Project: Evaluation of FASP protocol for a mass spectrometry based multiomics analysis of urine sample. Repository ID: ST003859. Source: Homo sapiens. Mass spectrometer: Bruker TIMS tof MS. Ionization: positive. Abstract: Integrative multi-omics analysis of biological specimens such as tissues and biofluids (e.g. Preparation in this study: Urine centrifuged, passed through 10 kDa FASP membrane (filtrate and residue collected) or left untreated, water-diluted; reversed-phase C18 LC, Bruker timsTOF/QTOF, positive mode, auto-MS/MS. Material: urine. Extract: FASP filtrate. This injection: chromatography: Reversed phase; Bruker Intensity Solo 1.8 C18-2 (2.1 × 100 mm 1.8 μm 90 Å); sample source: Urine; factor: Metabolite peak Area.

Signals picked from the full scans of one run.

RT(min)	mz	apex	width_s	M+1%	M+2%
10.59	386.194	6.0e3	7	32	-
10.60	344.184	2.4e3	8	27	-
10.60	246.107	1.7e3	6	-	-
10.60	414.207	6.1e3	10	-	-
10.60	238.177	2.8e3	10	-	-
10.60	288.286	2.6e3	5	22	-
10.62	299.192	3.3e3	6	-	-
10.63	376.207	2.1e3	9	-	-
10.63	136.019	1.9e3	4	-	-
10.64	213.020	7.0e3	10	-	-
10.64	476.185	3.7e3	4	33	-
10.64	135.012	2.3e3	8	-	-
10.64	299.106	2.2e3	9	-	-
10.64	466.191	1.8e3	8	-	-
10.65	253.138	4.3e3	10	-	-
10.65	165.976	2.8e3	10	19	-
10.65	393.147	2.2e3	6	24	-
10.66	441.204	2.7e3	12	46	-
10.69	230.245	2.1e3	7	18	-
10.69	415.210	1.8e3	10	-	-
10.70	321.174	2.6e3	10	-	-
10.72	214.013	5.7e3	10	-	-
10.72	68.978	2.0e3	5	-	-
10.72	65.038	1.9e3	5	-	-
10.74	933.397	5.1e3	11	54	19
10.74	445.165	3.7e3	6	28	-
10.74	735.385	3.1e3	8	52	-
10.74	153.053	2.1e3	12	-	-
10.75	291.117	1.7e3	11	19	-
10.76	369.147	4.8e3	6	19	-
10.76	462.191	4.4e3	11	31	-
10.76	221.071	2.3e3	11	-	-
10.77	911.304	2.4e3	4	52	-
10.78	483.119	2.4e3	6	26	-
10.79	268.260	2.4e3	8	28	-
10.81	490.202	1.7e3	3	-	-
10.82	467.258	8.6e3	4	31	8
10.83	757.478	6.1e3	6	63	19
10.83	199.145	2.7e3	12	-	-
10.84	215.177	6.0e3	10	20	-
10.84	956.493	5.6e3	7	-	-
10.84	311.142	3.0e3	5	19	-
10.84	215.161	1.9e3	5	-	-
10.85	505.212	2.5e3	6	-	-
10.86	897.487	5.1e3	5	-	-
10.94	413.173	4.6e3	12	22	-
10.97	897.487	5.1e3	3	55	25
10.97	993.540	4.0e3	3	74	22
10.97	950.535	3.3e3	4	72	29
10.97	957.496	2.1e3	4	-	-
10.97	758.481	1.8e3	3	-	-
10.97	335.189	1.7e3	9	-	-
10.99	409.144	8.1e3	6	23	7
10.99	269.186	2.7e3	10	-	-
10.99	479.219	1.8e3	4	32	-
11.00	313.208	4.0e3	10	-	-
11.11	533.265	3.6e3	5	31	15
11.12	299.233	6.8e3	4	23	-
11.12	317.243	3.4e3	11	29	-
11.12	475.262	2.0e3	5	36	-
11.12	571.315	1.8e3	5	-	-
11.18	325.157	2.7e3	6	-	-
11.20	513.260	2.7e3	5	-	-
11.21	299.196	2.7e3	5	28	-
11.22	432.305	5.2e3	10	-	-
11.22	437.209	2.8e3	11	-	-
11.22	331.110	2.2e3	8	22	-
11.23	285.254	3.3e3	11	26	-
11.23	515.218	2.0e3	5	-	-
11.27	443.220	2.1e3	4	28	-
11.31	203.177	1.7e3	11	-	-
11.32	414.295	5.7e3	4	33	-
11.36	319.222	7.4e3	5	-	-
11.43	485.341	2.5e3	18	-	-
11.48	255.207	2.0e3	7	29	-
11.49	320.226	2.5e3	3	-	-
11.50	517.233	2.3e3	5	-	-
11.63	302.265	2.7e3	8	-	-
11.65	397.216	1.9e3	12	44	-
11.66	304.296	9.1e3	6	20	4
11.66	203.177	4.8e3	12	-	-
11.68	489.239	2.1e3	6	-	-
11.70	273.217	2.4e3	4	-	-
11.75	412.315	2.3e3	5	35	-
11.75	269.186	1.7e3	14	-	-
11.76	437.209	9.0e3	5	29	7
11.76	223.061	2.5e3	11	-	-
11.77	207.030	2.0e3	10	-	-
11.80	374.358	2.3e3	5	-	-
11.81	255.207	2.1e3	7	-	-
11.82	273.217	2.4e3	5	-	-
11.85	419.198	1.9e3	7	28	-
11.95	297.163	2.6e3	11	-	-
12.25	597.356	1.9e3	11	-	-
12.27	795.324	2.8e3	9	52	24
12.27	105.068	2.2e3	10	-	-
12.40	393.235	2.0e3	26	-	-
12.44	317.168	3.1e3	11	24	-
12.46	277.176	3.7e3	10	30	-
12.46	161.094	2.9e3	10	14	-
